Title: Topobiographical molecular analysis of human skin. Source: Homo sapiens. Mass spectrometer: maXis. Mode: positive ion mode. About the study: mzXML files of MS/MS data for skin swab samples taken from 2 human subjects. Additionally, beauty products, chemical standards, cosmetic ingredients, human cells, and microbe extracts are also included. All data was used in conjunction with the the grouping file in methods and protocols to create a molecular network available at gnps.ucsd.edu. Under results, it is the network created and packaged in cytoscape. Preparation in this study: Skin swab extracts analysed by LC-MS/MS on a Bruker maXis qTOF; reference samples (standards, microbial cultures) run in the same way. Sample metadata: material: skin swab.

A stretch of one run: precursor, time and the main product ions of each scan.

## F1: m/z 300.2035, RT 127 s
# m/z (Th)  Rel. Int.
94.0402  156
122.0358  128
133.0874  377
137.0604  999
151.0706  90
153.0522  152
159.0934  111
211.0528  83
240.2397  111
254.1313  169
257.2462  311
258.2440  138
273.1466  86
276.2606  93
283.1765  567
284.1389  86
284.1798  194
285.1117  90

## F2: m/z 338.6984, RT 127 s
# m/z (Th)  Rel. Int.
99.0861  132
121.0847  89
130.0844  145
137.0576  102
147.0740  179
148.0587  123
156.1117  98
175.0710  153
195.0742  111
215.1333  153
259.1457  89
266.1601  89
276.1552  166
295.8653  128
329.7005  94
330.1331  89
337.1049  999
338.6967  663

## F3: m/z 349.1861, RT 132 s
# m/z (Th)  Rel. Int.
93.0402  55
110.0382  86
111.0435  55
125.0578  96
153.0527  132
155.0324  58
185.0799  999
186.0858  65
188.0874  55
229.1595  55
234.0885  55
243.0488  55
268.0738  55
278.6953  70
305.1080  94
322.1192  58
336.7110  70
349.1816  891

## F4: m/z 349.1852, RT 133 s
# m/z (Th)  Rel. Int.
136.0769  57
145.0566  69
153.0550  162
155.0681  71
165.0265  55
170.0562  93
185.0815  457
186.0856  55
193.0604  83
194.0534  57
207.0197  59
211.0705  119
212.0794  57
293.1422  59
298.1091  64
299.0882  57
329.0535  59
349.1826  999

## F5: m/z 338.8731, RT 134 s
# m/z (Th)  Rel. Int.
110.0756  68
129.1014  74
130.0587  71
137.0248  81
143.1195  152
148.0603  68
198.0732  68
213.0588  68
261.1656  68
266.1857  78
293.0945  78
319.0860  71
319.1604  71
323.7017  78
331.1340  78
336.8238  78
337.1037  999
338.8716  133

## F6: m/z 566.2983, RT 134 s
# m/z (Th)  Rel. Int.
112.0872  89
159.1133  83
167.0774  95
185.0782  89
187.0797  69
243.1137  69
251.1220  173
252.1867  69
294.1506  72
321.1555  127
325.1628  75
360.0791  69
366.1369  89
459.7222  89
531.7191  78
563.7660  83
564.3301  75
566.2920  999

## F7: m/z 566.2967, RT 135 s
# m/z (Th)  Rel. Int.
155.0651  88
185.0783  202
235.0507  76
237.0269  104
240.9889  79
241.0352  79
251.1249  211
252.1227  98
277.1400  79
319.0258  85
342.1797  85
379.0853  82
397.0850  79
542.4318  82
549.2133  85
556.2690  104
558.2070  82
566.2935  999

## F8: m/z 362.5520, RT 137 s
# m/z (Th)  Rel. Int.
105.0306  397
126.0994  265
129.1020  265
142.1050  289
143.1197  505
163.0767  999
164.0790  445
171.1108  566
173.1168  289
198.1265  277
226.1268  277
230.0422  385
265.1424  289
305.1521  433
327.1917  313
334.1294  325
339.2036  277
346.1374  301

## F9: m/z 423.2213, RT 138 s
# m/z (Th)  Rel. Int.
105.0347  90
110.0673  83
112.0430  73
124.0361  87
129.0998  77
187.1398  186
223.1025  87
244.0945  93
252.0859  73
279.1793  83
321.1815  77
348.1488  87
394.6957  87
408.2435  87
421.0158  83
421.1482  97
421.4646  77
423.2193  999

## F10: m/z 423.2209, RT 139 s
# m/z (Th)  Rel. Int.
157.0172  85
159.1118  85
217.0944  97
245.0895  85
281.2028  97
282.1571  85
303.1353  97
323.1835  85
346.8369  102
349.2255  89
355.2516  93
357.1052  85
372.1957  89
401.8735  114
412.1642  102
420.2737  122
420.8731  106
423.2198  999

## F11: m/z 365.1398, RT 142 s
# m/z (Th)  Rel. Int.
95.0580  85
118.0649  81
129.0998  77
132.0814  85
142.0624  70
159.0918  107
170.0576  74
173.1281  92
191.0987  81
207.9735  88
242.0673  74
271.1196  81
278.1008  96
294.1373  77
311.1807  88
329.1439  85
363.1949  96
365.1350  999

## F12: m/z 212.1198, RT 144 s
# m/z (Th)  Rel. Int.
109.0996  75
113.0217  72
119.0605  133
124.0140  75
125.0701  86
143.9955  79
146.0954  79
149.0588  140
149.0960  101
151.0696  75
159.1193  86
167.0736  79
189.0703  86
193.0752  83
193.1000  79
205.1105  90
210.0776  75
212.1181  999

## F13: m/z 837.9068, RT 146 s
# m/z (Th)  Rel. Int.
120.0688  115
213.0881  170
228.1359  128
230.1099  165
313.1525  174
316.1490  137
398.2413  257
399.2329  133
427.1902  170
457.1981  119
595.2842  197
612.5171  124
696.2964  124
710.3875  307
711.3898  137
717.3171  174
735.3176  174
837.8994  999

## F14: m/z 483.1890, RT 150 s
# m/z (Th)  Rel. Int.
106.9670  72
137.0606  126
153.0613  72
156.0992  76
181.0889  72
184.0655  79
206.0826  76
211.0700  76
250.0822  141
251.1114  72
277.1070  72
309.0973  76
315.1199  141
394.9683  87
398.8857  87
452.8484  97
480.1825  79
483.1836  999

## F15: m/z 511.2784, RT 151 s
# m/z (Th)  Rel. Int.
103.0554  95
120.0769  91
129.0998  147
159.0867  87
167.0706  95
253.1064  95
254.1450  95
265.1084  147
265.1406  147
267.1603  87
268.1584  95
276.1909  87
337.1108  163
359.0727  99
363.1492  95
463.1063  115
469.7488  107
511.2722  999

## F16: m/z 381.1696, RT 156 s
# m/z (Th)  Rel. Int.
116.0730  66
121.0398  66
131.0635  63
139.0477  69
151.1121  69
200.1045  66
231.1684  69
249.1432  63
259.1008  60
277.0905  60
291.0901  69
320.0816  69
337.2404  66
357.6841  66
360.9629  74
363.1565  157
379.1802  123
381.1654  999

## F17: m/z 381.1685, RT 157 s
# m/z (Th)  Rel. Int.
93.0460  53
95.0570  95
121.0398  113
122.0426  60
122.0733  58
139.0499  305
165.1084  55
173.1255  55
189.0621  65
207.1008  68
232.0762  60
319.1610  83
337.1709  128
338.0989  58
345.1284  55
363.1622  125
377.1641  55
381.1642  999

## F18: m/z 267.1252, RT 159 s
# m/z (Th)  Rel. Int.
115.0554  49
116.0619  56
127.0532  49
128.0634  66
129.0699  69
131.0862  62
141.0700  55
159.0797  53
160.0561  52
161.0947  48
173.0567  53
187.0762  98
219.0981  75
221.1179  49
231.1013  63
237.1122  48
249.1125  999
250.1148  222

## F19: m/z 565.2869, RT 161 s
# m/z (Th)  Rel. Int.
104.0609  41
122.0820  41
181.0453  36
197.0868  38
229.1534  33
258.1638  34
283.1564  31
301.0721  34
319.1714  33
394.7233  38
402.7386  31
420.1309  31
479.1939  34
494.5962  40
507.5959  31
556.2995  31
563.1337  38
565.2838  999

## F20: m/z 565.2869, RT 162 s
# m/z (Th)  Rel. Int.
114.1064  55
115.0556  57
143.0784  59
155.0725  59
239.0888  92
313.2357  72
323.1477  55
332.0828  59
333.0727  55
337.1046  57
365.1362  87
463.2262  59
496.2425  55
504.3136  55
505.2874  64
520.1567  55
562.7425  57
565.2828  999

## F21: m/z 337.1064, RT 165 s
# m/z (Th)  Rel. Int.
91.0545  53
101.0590  53
108.0451  61
135.0052  56
146.0929  64
147.0774  64
151.0680  56
166.0548  53
175.0961  61
191.1343  53
192.0755  67
218.0591  56
239.2297  56
269.0511  64
294.0723  59
304.1606  53
335.1809  50
337.1053  999

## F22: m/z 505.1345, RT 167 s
# m/z (Th)  Rel. Int.
105.0326  39
120.0824  75
130.0684  43
163.0759  41
181.0482  133
182.0533  63
206.0882  39
233.1660  39
243.1355  49
246.1432  77
260.0904  39
261.1558  78
311.0296  43
374.2498  83
395.8062  41
457.6969  48
503.1531  51
505.1322  999

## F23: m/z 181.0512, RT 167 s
# m/z (Th)  Rel. Int.
97.9651  60
105.0570  55
109.0268  58
119.0389  66
123.0079  86
123.0404  63
125.0611  55
128.9936  66
137.0388  92
138.0333  66
142.0220  55
153.0562  193
158.9612  58
159.9680  60
181.0484  999

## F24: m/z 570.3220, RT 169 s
# m/z (Th)  Rel. Int.
190.1215  154
198.1293  184
212.0706  176
227.0636  184
243.1232  176
249.1150  147
250.1116  147
277.0838  154
283.0594  176
283.1197  198
329.1330  154
361.1731  191
373.1628  184
453.1488  154
467.1927  176
567.7813  191
568.0277  169
570.3171  999

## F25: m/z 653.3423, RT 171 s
# m/z (Th)  Rel. Int.
130.0843  35
193.0909  31
264.0784  34
319.1075  31
331.1705  33
337.1064  80
338.1170  34
406.7866  33
419.1169  31
442.1658  31
468.1387  33
485.6876  41
499.7076  35
523.4720  34
633.3503  42
634.3035  31
651.8129  33
653.3343  999

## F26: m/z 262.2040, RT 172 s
# m/z (Th)  Rel. Int.
111.0117  89
127.1122  115
129.0233  99
158.0002  58
181.0381  74
182.1063  999
183.1105  154
191.1418  82
209.1505  186
217.0505  110
219.0925  69
227.1636  229
228.1654  76
233.0706  71
235.0658  160
245.1530  58
247.0856  71
260.1066  56

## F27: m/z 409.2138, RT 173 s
# m/z (Th)  Rel. Int.
111.0122  127
122.1040  71
131.0377  105
149.0501  56
157.0517  142
205.0975  56
207.1114  54
219.0965  76
220.1084  66
231.0959  54
247.0863  999
248.0874  73
249.1027  59
265.0935  358
282.0135  66
324.1672  56
343.0999  98
363.2024  135

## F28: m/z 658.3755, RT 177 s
# m/z (Th)  Rel. Int.
129.0999  166
183.1523  155
187.1452  114
211.1019  140
215.1549  129
216.1464  119
235.0844  119
244.1319  114
328.1276  119
331.0693  140
335.1697  114
351.1850  212
513.1163  119
580.9849  124
600.0245  119
606.6024  119
656.3488  300
658.3716  999

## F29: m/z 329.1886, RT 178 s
# m/z (Th)  Rel. Int.
199.0718  112
211.0781  109
223.0746  103
237.0895  465
241.0937  103
250.1075  136
251.0674  94
257.0956  103
275.1050  97
293.1164  190
293.1630  94
309.1149  121
311.1293  999
312.1298  438
313.1293  91
318.7052  121
327.0802  181
329.1838  157

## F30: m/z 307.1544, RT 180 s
# m/z (Th)  Rel. Int.
98.0617  84
105.0348  70
119.0781  77
123.0771  73
139.0502  73
139.9825  87
167.0763  73
195.0215  70
216.9715  70
231.0869  87
237.0425  87
247.0868  181
249.1119  80
263.1117  77
273.1137  77
289.1464  90
305.1328  70
307.1512  999
